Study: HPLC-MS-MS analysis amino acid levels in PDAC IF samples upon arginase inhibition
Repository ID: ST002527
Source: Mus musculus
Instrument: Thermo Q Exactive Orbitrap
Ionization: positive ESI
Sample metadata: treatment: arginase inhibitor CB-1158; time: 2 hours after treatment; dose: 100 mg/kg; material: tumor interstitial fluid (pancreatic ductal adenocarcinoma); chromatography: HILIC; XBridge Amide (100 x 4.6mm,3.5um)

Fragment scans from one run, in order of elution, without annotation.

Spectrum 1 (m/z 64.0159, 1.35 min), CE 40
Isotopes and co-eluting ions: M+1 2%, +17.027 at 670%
58.8784 100
58.8317 93
51.0733 91

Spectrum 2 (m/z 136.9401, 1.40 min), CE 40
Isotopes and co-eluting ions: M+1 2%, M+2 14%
91.6536 100
65.0424 95
64.0562 92
57.9060 84
51.1117 78

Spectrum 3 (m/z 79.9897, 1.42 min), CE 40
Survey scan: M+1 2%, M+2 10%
75.6448 100
76.9549 96
51.9551 83
51.7773 78

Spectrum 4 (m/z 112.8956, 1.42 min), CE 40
112.8957 100
96.0807 20
70.0652 19
69.0622 6

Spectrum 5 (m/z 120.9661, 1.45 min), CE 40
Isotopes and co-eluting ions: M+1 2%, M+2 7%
74.0785 100
84.6700 26
67.7042 24
63.3056 23
78.9914 22
103.1950 22
65.6996 19
63.3350 19
60.2460 18
53.0990 17
59.8809 16

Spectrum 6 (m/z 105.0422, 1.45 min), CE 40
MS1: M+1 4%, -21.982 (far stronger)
64.0160 100
80.9058 57
72.4186 50
79.8288 48
50.2165 46

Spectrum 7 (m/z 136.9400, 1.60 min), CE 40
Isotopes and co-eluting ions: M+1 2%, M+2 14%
66.0908 100
52.6118 97
71.8601 87
63.7785 84
58.0227 83
51.8178 80
70.7207 79
71.6423 77

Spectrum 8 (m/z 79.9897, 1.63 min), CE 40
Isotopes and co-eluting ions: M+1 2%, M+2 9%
76.8196 100
52.7572 85

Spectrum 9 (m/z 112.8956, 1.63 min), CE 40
112.8957 100
70.0652 14
96.0807 13
90.8917 5
61.8965 5
81.0902 5
91.0355 5
72.0808 4
64.0206 4

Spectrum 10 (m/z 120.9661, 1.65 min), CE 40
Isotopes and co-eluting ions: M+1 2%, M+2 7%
74.0786 100
81.6535 29
119.3693 25
52.6266 20

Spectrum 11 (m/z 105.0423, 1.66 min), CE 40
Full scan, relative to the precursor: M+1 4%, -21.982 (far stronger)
64.0160 100
65.4327 48
56.7891 39
59.7072 39
55.7629 39

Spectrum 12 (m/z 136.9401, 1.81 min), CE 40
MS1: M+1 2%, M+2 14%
99.0082 100
61.7343 90
69.7985 84
63.4633 75

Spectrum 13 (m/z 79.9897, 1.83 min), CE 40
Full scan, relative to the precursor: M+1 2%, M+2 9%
63.8451 100
58.2362 95
57.9135 85
56.0993 81
60.3522 78

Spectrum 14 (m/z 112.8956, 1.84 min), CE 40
112.8957 100
70.0652 16
96.0808 10
76.0377 6
69.0449 6
50.9766 5
62.9504 5

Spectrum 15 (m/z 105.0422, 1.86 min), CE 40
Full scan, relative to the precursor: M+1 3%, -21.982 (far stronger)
64.0160 100
92.8195 58
103.3225 55
64.8135 54
51.1230 53
61.1806 51

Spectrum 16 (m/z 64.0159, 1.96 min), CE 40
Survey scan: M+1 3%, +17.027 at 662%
53.7798 100
50.5595 96
51.1898 85

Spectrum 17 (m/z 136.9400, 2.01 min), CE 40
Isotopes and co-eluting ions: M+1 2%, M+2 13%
85.0953 100
77.5771 98
96.3842 96

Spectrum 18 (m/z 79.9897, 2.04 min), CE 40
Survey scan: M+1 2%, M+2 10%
51.1406 100
66.9709 92
57.9608 80
50.3743 76

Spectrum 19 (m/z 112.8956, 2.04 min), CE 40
112.8958 100
70.0653 22
96.0807 14
57.0312 6
54.9252 6
100.0853 5

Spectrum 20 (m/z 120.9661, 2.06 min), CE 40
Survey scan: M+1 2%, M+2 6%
74.0785 100
89.9620 17

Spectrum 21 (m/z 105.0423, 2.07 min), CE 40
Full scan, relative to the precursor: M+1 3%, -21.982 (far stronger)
64.0160 100
81.6184 69
98.1797 60
62.3764 56
77.8949 53
64.2326 50
50.7704 48

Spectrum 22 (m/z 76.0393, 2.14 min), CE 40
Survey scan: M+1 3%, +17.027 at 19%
58.0653 100
70.9864 82
50.1954 67
61.7170 65
69.4620 63

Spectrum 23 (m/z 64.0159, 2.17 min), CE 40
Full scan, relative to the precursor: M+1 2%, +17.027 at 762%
55.0189 100
57.2344 93

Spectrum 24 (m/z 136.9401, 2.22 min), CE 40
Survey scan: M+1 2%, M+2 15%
61.1252 100
86.7426 98
68.7109 91

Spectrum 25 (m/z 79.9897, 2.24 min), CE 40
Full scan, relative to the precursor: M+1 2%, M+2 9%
53.9497 100
51.5418 69

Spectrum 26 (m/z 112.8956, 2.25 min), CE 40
112.8957 100
70.0652 20
96.0806 11
69.0640 5

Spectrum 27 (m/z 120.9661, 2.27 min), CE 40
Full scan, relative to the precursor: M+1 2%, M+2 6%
74.0784 100
68.1508 27
68.3391 27
56.6810 25
84.4198 24
61.6247 24
115.4932 24
86.0185 23
80.7776 22

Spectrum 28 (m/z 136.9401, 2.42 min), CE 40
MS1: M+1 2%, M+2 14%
102.2549 100
79.0493 81
110.4235 77
80.5317 74
58.1533 74
56.1877 73
54.6602 66
50.2309 63

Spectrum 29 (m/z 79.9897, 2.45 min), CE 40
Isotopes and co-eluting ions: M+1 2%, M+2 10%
50.9314 100
76.7287 97
63.2173 96
71.9806 93
58.5971 92
69.2405 92
51.4913 91

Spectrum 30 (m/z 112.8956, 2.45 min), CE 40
112.8957 100
70.0651 15
96.0805 11

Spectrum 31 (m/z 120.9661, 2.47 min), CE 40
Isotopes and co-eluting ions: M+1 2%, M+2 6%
74.0785 100
86.9066 25
104.0609 22
96.8676 21

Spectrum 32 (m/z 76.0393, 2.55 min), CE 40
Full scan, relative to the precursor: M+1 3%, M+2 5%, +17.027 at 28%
58.0652 100
69.7416 69
54.5860 62
57.6577 52

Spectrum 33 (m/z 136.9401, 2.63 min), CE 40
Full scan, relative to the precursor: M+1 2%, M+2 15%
79.0387 100
63.7334 94
117.8696 88

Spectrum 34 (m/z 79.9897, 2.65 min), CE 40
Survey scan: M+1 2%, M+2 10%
63.1448 100
61.9844 91

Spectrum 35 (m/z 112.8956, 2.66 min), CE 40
112.8957 100
70.0651 19
96.0807 9
108.1427 5
61.0850 5
94.8984 5

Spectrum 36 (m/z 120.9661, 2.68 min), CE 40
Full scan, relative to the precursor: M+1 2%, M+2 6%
74.0785 100
100.8779 36
71.2331 30
60.0835 29

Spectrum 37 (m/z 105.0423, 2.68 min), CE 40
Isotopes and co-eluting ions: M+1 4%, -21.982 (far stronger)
64.0158 100
54.2247 100

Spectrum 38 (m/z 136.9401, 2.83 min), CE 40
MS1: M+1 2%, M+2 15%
100.0088 100
95.5276 100
77.4726 96
53.8583 96
62.7081 91
53.1929 89
57.4163 82
53.1096 78

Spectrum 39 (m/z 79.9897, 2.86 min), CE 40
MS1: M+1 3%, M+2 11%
59.7773 100

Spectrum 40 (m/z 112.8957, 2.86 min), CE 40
112.8957 100
70.0652 14
96.0813 8

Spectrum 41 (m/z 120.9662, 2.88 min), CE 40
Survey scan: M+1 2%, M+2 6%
74.0785 100
94.0457 22
87.8697 20
74.0851 19

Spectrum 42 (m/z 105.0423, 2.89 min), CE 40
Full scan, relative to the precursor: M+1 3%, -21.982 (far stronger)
64.0158 100
85.0696 81

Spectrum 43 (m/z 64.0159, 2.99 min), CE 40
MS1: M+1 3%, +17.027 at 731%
51.8227 100

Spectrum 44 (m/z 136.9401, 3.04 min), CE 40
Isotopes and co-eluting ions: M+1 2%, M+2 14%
108.1161 100
65.9704 80
78.0444 78

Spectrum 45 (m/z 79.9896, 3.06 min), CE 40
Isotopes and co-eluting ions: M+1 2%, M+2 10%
51.9018 100
77.2327 98

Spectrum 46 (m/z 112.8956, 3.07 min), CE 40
112.8956 100
96.0806 23
70.0651 18
72.0810 11
54.0642 9

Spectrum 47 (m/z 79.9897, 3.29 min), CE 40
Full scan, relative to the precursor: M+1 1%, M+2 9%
51.0594 100
63.7066 89

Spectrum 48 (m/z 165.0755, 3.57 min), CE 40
120.0807 100
123.0679 12
124.0871 11
151.0620 8

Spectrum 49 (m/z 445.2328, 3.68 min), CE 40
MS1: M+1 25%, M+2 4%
59.0606 100

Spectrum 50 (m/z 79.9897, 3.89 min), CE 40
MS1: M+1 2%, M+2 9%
76.3597 100
74.2077 96
72.3572 92
55.4952 90
56.7295 81
50.6505 76
50.1015 76

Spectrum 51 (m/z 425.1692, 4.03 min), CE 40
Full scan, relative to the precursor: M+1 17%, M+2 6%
85.0281 100
299.0562 94
281.0471 58
154.9534 43
357.8739 40
78.8941 38
92.8908 35
